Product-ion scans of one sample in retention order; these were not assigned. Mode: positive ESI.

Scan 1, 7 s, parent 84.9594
{53.0025, 6}
{56.9651, 100}
{71.9519, 16}
{84.9596, 24}

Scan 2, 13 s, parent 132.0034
{55.9347, 77}
{56.9651, 5}
{70.9152, 4}
{71.9293, 26}
{72.9371, 100}
{72.9977, 5}
{86.0964, 17}
{88.0215, 8}
{90.9031, 19}
{90.9477, 60}
{97.0076, 84}
{99.0033, 31}
{107.9508, 8}
{108.9587, 8}
{113.9636, 24}
{122.0190, 51}
{125.9612, 21}

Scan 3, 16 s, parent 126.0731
{56.9651, 100}
{71.9519, 12}
{84.9597, 76}
{93.0367, 9}
{102.9702, 26}
{120.9808, 17}

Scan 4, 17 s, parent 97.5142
{55.9347, 99}
{56.9424, 8}
{56.9650, 100}
{72.9371, 86}
{90.9475, 55}

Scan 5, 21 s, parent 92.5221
{50.0155, 5}
{52.0185, 4}
{56.9650, 67}
{58.9611, 12}
{59.9306, 24}
{60.9579, 100}
{64.9550, 11}
{65.0389, 7}

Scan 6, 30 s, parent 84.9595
{53.0026, 6}
{56.9650, 100}
{71.9522, 13}
{84.9596, 22}

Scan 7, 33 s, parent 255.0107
{55.9346, 5}
{56.9651, 100}
{73.9912, 9}
{231.9945, 39}
{250.0058, 43}

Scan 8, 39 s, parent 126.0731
{56.9651, 100}
{71.9519, 12}
{84.9596, 77}
{93.0366, 11}
{102.9702, 32}
{120.9808, 19}

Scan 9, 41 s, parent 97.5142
{55.9347, 70}
{56.9425, 7}
{56.9650, 100}
{72.9371, 63}
{87.0041, 15}
{90.9477, 30}

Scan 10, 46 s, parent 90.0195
{55.9347, 21}
{56.9650, 100}
{72.9372, 18}

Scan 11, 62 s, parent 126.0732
{56.9651, 100}
{71.9519, 12}
{84.9597, 79}
{93.0366, 12}
{102.9702, 28}
{120.9808, 15}

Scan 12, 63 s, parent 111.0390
{55.9347, 10}
{56.9650, 10}
{72.9370, 4}
{86.9928, 18}
{100.0243, 39}
{101.0252, 11}
{102.0219, 10}
{105.0033, 100}
{106.0040, 25}
{107.0008, 28}

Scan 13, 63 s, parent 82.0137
{56.9651, 100}
{58.9981, 30}
{71.0291, 53}
{77.0085, 18}
{80.0344, 18}

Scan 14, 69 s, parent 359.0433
{62.9819, 16}
{80.9478, 1}
{96.9217, 10}
{112.8957, 2}
{132.0029, 9}
{134.0184, 2}
{138.0525, 2}
{146.0188, 5}
{199.9909, 9}
{204.0237, 4}
{232.8964, 5}
{255.0325, 5}
{257.0485, 2}
{269.0485, 19}
{270.0520, 2}
{287.0610, 2}
{301.0379, 4}
{359.0435, 100}

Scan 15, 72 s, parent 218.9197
{80.9476, 5}
{82.9449, 100}
{90.9767, 25}

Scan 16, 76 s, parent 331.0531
{56.9651, 14}
{160.8326, 1}
{196.1637, 1}
{281.2475, 1}
{287.0555, 2}
{331.0533, 100}

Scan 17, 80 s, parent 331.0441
{56.9651, 100}
{71.9519, 7}
{225.0539, 5}
{243.0656, 7}
{287.0553, 11}
{305.0661, 8}

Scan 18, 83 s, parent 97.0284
{56.9651, 100}
{60.0445, 11}

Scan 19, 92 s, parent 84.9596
{53.0026, 5}
{56.9651, 100}
{71.9517, 12}
{84.9597, 23}

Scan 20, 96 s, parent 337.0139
{63.9425, 54}
{80.9449, 19}
{116.9661, 100}
{117.9660, 7}
{131.9530, 6}
{141.9980, 23}
{197.0761, 18}
{215.0871, 28}
{267.0455, 20}
{293.0244, 10}
{311.0354, 43}
{312.0374, 6}
{337.0155, 11}

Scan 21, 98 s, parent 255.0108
{56.9651, 100}
{95.0489, 6}
{153.1278, 4}
{169.0362, 4}
{231.9952, 25}
{250.0053, 35}

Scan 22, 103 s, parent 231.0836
{56.9651, 28}
{57.9175, 1}
{84.0447, 1}
{84.9596, 3}
{91.9240, 2}
{95.0492, 2}
{124.8656, 1}
{158.0270, 2}
{231.0837, 100}

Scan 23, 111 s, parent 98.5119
{55.9346, 30}
{56.9650, 100}
{72.9372, 22}
{87.0042, 5}
{90.9474, 14}

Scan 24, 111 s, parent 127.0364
{55.0545, 10}
{56.9651, 100}
{71.9519, 15}
{84.9596, 62}
{93.0366, 41}
{102.9703, 21}
{120.9807, 9}

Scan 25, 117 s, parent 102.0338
{56.9651, 100}
{60.9580, 6}
{84.9595, 5}
{85.0284, 8}
{97.0076, 25}

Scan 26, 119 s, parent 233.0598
{56.9651, 42}
{78.9969, 9}
{84.9598, 4}
{97.0076, 94}
{123.0233, 100}
{137.0388, 5}
{139.0183, 11}
{147.0233, 12}
{163.0181, 5}
{165.0338, 61}
{191.0495, 24}
{207.0439, 6}
{233.0592, 12}

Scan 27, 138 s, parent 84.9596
{53.0025, 5}
{56.9651, 100}
{71.9519, 14}
{84.9598, 18}

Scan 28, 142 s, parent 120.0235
{56.9652, 23}
{91.0543, 9}
{91.9212, 5}
{97.0076, 100}
{115.9701, 5}
{120.0237, 40}

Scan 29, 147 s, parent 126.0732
{56.9651, 100}
{71.9519, 13}
{84.9596, 78}
{93.0366, 19}
{102.9702, 29}
{120.9807, 17}

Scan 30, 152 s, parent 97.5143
{55.9347, 70}
{56.9651, 100}
{72.9371, 48}
{90.9478, 27}

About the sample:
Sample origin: Homo sapiens
Instrument: Q Exactive
Clinical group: first episode psychosis
Material: plasma
Data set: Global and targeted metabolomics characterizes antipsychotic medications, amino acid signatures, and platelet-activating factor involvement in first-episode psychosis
